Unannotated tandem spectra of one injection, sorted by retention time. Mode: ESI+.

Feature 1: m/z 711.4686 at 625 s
abundant (over 50%): 419.2523 | less abundant (10 to 50%): 675.4979, 653.5162, 420.2512, 676.4946, 283.2600, 654.5210, 397.2616, 355.2616, 80.9478, 413.1967, 711.4634, 709.1481, 460.2959, 216.9208, 708.1710 | low abundance (up to 10%): 655.5141

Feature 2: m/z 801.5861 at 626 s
abundant (over 50%): 801.5875 | low abundance (up to 10%): 702.5140, 226.9510

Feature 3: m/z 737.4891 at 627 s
abundant (over 50%): 419.2528, 701.5112 | less abundant (10 to 50%): 702.5142, 679.5250, 420.2574, 680.5333, 397.2684 | low abundance (up to 10%): 80.9465, 703.5134, 82.9439, 327.2206, 421.2634, 216.9194, 699.4981, 681.5378, 398.2755

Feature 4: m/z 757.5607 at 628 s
abundant (over 50%): 757.5610 | less abundant (10 to 50%): 419.2536 | low abundance (up to 10%): 701.5136, 420.2567, 413.1940, 702.5095, 477.2077, 421.2567, 339.1573, 206.7628, 264.8496, 476.2563, 713.4643

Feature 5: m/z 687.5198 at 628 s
abundant (over 50%): 687.5164 | low abundance (up to 10%): 685.4377, 158.9617, 667.4556

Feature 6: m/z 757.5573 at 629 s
abundant (over 50%): 757.5604 | less abundant (10 to 50%): 699.4985, 701.5063 | low abundance (up to 10%): 419.2523, 700.4958, 702.5118, 339.1610, 413.1961, 340.1608, 216.9235, 474.2256, 284.8120, 755.4362

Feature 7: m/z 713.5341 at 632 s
abundant (over 50%): 713.5302 | low abundance (up to 10%): 675.5034, 419.2606, 676.4901, 216.9207, 206.8896

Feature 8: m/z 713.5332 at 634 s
abundant (over 50%): 713.5356 | less abundant (10 to 50%): 675.4940, 216.9185 | low abundance (up to 10%): 82.9450

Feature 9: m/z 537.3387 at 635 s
abundant (over 50%): 537.3394, 264.2672 | less abundant (10 to 50%): 282.2777, 252.2675 | low abundance (up to 10%): 265.2721, 283.2838, 281.2900, 90.9753, 299.3029, 284.2905, 236.2353, 363.7973, 256.2585, 355.0725

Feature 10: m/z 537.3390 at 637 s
abundant (over 50%): 537.3384 | less abundant (10 to 50%): 282.2769, 264.2658 | low abundance (up to 10%): 281.2928, 299.3040, 80.9463, 265.2722, 283.2806, 82.0665, 216.9221, 158.9603, 499.2750

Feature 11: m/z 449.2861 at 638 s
abundant (over 50%): 449.2853 | less abundant (10 to 50%): 184.8859 | low abundance (up to 10%): 187.0340, 80.9474

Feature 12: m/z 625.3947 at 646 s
abundant (over 50%): 622.0293 | less abundant (10 to 50%): 625.3929, 623.0322 | low abundance (up to 10%): 540.0092, 477.9912, 558.0163, 475.9945, 541.0126, 413.9760, 455.9839, 393.9712, 331.9545

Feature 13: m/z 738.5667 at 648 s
abundant (over 50%): 701.5101, 738.5668 | less abundant (10 to 50%): 702.5121, 679.5308, 80.9464 | low abundance (up to 10%): 703.5172, 419.2536, 675.4903, 680.5336, 420.2540, 735.4407, 669.4336, 454.2938, 736.5083

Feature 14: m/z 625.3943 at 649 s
abundant (over 50%): 622.0287 | less abundant (10 to 50%): 625.3951, 623.0336, 540.0055 | low abundance (up to 10%): 477.9888, 393.9724, 541.0090, 621.9528, 475.9991, 413.9788, 558.0192

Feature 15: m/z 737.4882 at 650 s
abundant (over 50%): 701.5109, 702.5143 | less abundant (10 to 50%): 679.5272, 80.9465, 676.4982, 419.2524 | low abundance (up to 10%): 680.5375, 675.4976, 703.5125, 735.4571, 82.9434, 704.5270, 734.4716, 737.4811, 669.4309, 216.9220

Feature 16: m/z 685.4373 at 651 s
abundant (over 50%): 685.4373 | low abundance (up to 10%): 216.9233, 683.5151, 562.5289, 218.9206

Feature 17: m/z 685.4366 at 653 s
abundant (over 50%): 685.4368

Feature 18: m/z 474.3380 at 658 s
abundant (over 50%): 474.3391 | less abundant (10 to 50%): 208.0413 | low abundance (up to 10%): 471.3291, 209.0471, 200.9527, 307.1037, 158.9599

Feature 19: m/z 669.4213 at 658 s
abundant (over 50%): 669.4149 | less abundant (10 to 50%): 226.9505 | low abundance (up to 10%): 216.9209, 90.9738, 351.2277

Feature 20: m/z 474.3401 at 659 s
abundant (over 50%): 474.3379 | low abundance (up to 10%): 208.0431, 209.0473, 471.3232, 80.9478

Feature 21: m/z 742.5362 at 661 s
abundant (over 50%): 742.5376 | less abundant (10 to 50%): 460.2793 | low abundance (up to 10%): 461.2827, 216.9218

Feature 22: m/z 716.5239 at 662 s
abundant (over 50%): 716.5206 | less abundant (10 to 50%): 713.4463, 460.2788, 714.4536 | low abundance (up to 10%): 461.2845, 216.9214, 226.9495, 218.9113

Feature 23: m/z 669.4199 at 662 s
abundant (over 50%): 669.4198 | less abundant (10 to 50%): 416.3137 | low abundance (up to 10%): 341.2885, 342.2890, 417.3176, 323.2690, 226.9468, 227.1731, 324.2830, 158.9610, 76.0395, 201.1607

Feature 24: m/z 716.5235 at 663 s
abundant (over 50%): 716.5241, 713.4442 | less abundant (10 to 50%): 714.4471, 460.2804, 216.9222, 226.9490 | low abundance (up to 10%): 461.2848, 713.3679

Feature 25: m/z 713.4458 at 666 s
abundant (over 50%): 713.4468 | less abundant (10 to 50%): 216.9206 | low abundance (up to 10%): 218.9187, 158.9652, 711.5670, 711.4521

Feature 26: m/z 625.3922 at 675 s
abundant (over 50%): 622.0278, 625.3939 | less abundant (10 to 50%): 623.0342, 540.0048 | low abundance (up to 10%): 393.9669, 477.9880, 226.9481, 331.9519, 541.0095, 475.9937, 216.9203, 90.9748, 455.9863, 158.9624, 351.9609

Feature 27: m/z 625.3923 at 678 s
abundant (over 50%): 622.0295, 625.3934 | less abundant (10 to 50%): 623.0328, 540.0070 | low abundance (up to 10%): 623.5198, 477.9893, 541.0081, 475.9960, 393.9721, 559.5153, 216.9214, 455.9854, 226.9475, 558.0088, 413.9764, 560.5214, 158.9601

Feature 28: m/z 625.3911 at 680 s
abundant (over 50%): 622.0304, 625.3949 | less abundant (10 to 50%): 623.0325, 540.0073, 559.5179 | low abundance (up to 10%): 558.0190, 477.9918, 475.9917, 158.9633, 216.9250, 560.5190, 226.9511, 455.9883, 623.5164, 415.9743, 457.9901, 80.9472, 289.9424, 413.9769

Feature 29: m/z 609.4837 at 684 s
abundant (over 50%): 327.2260 | less abundant (10 to 50%): 609.4823, 328.2290 | low abundance (up to 10%): 329.2289

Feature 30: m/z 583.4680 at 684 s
abundant (over 50%): 581.3665 | less abundant (10 to 50%): 327.2254, 301.2111, 583.4707 | low abundance (up to 10%): 328.2327, 302.2175, 158.9632, 581.2724

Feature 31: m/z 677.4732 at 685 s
abundant (over 50%): 327.2256, 609.4824 | less abundant (10 to 50%): 610.4831, 328.2284 | low abundance (up to 10%): 611.4818, 216.9201, 329.2304

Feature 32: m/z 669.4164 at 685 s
abundant (over 50%): 669.4220, 327.2278, 609.4834 | less abundant (10 to 50%): 610.4894, 328.2317 | low abundance (up to 10%): 226.9511, 611.4868, 327.1794, 90.9736, 158.9624, 282.2786, 311.2887, 612.4958

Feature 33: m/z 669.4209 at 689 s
abundant (over 50%): 669.4193 | less abundant (10 to 50%): 327.2256, 226.9510, 609.4866 | low abundance (up to 10%): 158.9605, 610.4836

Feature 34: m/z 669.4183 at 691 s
abundant (over 50%): 669.4182 | less abundant (10 to 50%): 226.9493, 158.9622 | low abundance (up to 10%): 80.9463, 610.4908, 283.2778, 327.2250, 609.5005, 206.8918

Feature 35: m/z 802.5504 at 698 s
abundant (over 50%): 802.5533 | less abundant (10 to 50%): 226.9511 | low abundance (up to 10%): 158.9617

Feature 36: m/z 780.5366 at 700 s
abundant (over 50%): 780.5375 | low abundance (up to 10%): 226.9508, 713.4447, 216.9212, 714.4464, 175.0342

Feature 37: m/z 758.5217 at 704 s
abundant (over 50%): 758.5231 | low abundance (up to 10%): 226.9526, 216.9233, 354.8960, 644.5240

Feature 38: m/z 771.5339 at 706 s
abundant (over 50%): 771.5321 | low abundance (up to 10%): 158.9617, 226.9520, 736.5151

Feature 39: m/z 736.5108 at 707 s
abundant (over 50%): 736.5105 | less abundant (10 to 50%): 226.9503 | low abundance (up to 10%): 90.9738, 669.4120, 158.9628, 581.3725

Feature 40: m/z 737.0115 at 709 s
abundant (over 50%): 737.0123 | less abundant (10 to 50%): 226.9499 | low abundance (up to 10%): 735.4867, 669.4117, 158.9600, 216.9224

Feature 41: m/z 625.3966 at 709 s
abundant (over 50%): 622.0296, 625.3929 | less abundant (10 to 50%): 623.0348, 540.0074, 226.9511 | low abundance (up to 10%): 477.9879, 90.9741, 158.9620, 475.9906, 455.9839, 558.0152, 218.9150, 478.9828, 270.9207, 541.0059, 274.9360, 289.9484, 352.9406

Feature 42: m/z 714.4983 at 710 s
abundant (over 50%): 714.4991 | low abundance (up to 10%): 226.9494, 216.9217

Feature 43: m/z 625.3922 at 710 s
abundant (over 50%): 622.0290, 625.3938 | less abundant (10 to 50%): 623.0285, 540.0072, 477.9845 | low abundance (up to 10%): 226.9496, 158.9627, 558.0156, 540.9997, 475.9928, 559.0159, 90.9760, 47.9435, 216.9216, 331.9474

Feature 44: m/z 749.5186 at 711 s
abundant (over 50%): 749.5194 | less abundant (10 to 50%): 714.4966, 226.9472 | low abundance (up to 10%): 200.9490

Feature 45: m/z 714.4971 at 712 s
abundant (over 50%): 714.4946 | low abundance (up to 10%): 226.9499, 216.9203, 581.3756

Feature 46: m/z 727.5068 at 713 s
abundant (over 50%): 727.5041 | less abundant (10 to 50%): 685.4339 | low abundance (up to 10%): 226.9517, 686.4379, 216.9227, 218.9152

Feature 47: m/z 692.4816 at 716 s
abundant (over 50%): 692.4844 | less abundant (10 to 50%): 226.9467 | low abundance (up to 10%): 216.9216, 158.9634, 625.3915, 463.3485, 354.8958

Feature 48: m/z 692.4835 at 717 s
abundant (over 50%): 692.4821 | less abundant (10 to 50%): 226.9484, 216.9232 | low abundance (up to 10%): 90.9762, 493.3127, 538.3445, 559.1276, 463.3698

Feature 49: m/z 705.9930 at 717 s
abundant (over 50%): 705.9926 | less abundant (10 to 50%): 226.9523, 158.9607 | low abundance (up to 10%): 227.9565, 218.9195

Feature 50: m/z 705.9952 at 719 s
abundant (over 50%): 705.9910 | less abundant (10 to 50%): 226.9494, 90.9762, 158.9615, 216.9193, 200.9486 | low abundance (up to 10%): 362.9255

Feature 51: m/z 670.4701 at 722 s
abundant (over 50%): 670.4696 | less abundant (10 to 50%): 226.9504, 158.9635, 216.9203 | low abundance (up to 10%): 80.9472

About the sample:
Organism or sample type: Homo sapiens
Acquired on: maXis
Study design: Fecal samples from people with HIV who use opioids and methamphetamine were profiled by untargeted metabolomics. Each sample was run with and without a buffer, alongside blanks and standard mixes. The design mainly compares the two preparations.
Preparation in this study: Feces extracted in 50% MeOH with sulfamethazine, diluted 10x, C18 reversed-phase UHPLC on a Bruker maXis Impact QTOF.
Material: feces
Method: C18 RP-UHPLC, Bruker maXis Impact
Clinical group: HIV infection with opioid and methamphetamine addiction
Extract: 50% methanol
Treatment: no buffer
Title: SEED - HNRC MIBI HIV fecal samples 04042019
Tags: CMI, SEED, HIV, fecal, Human
Repository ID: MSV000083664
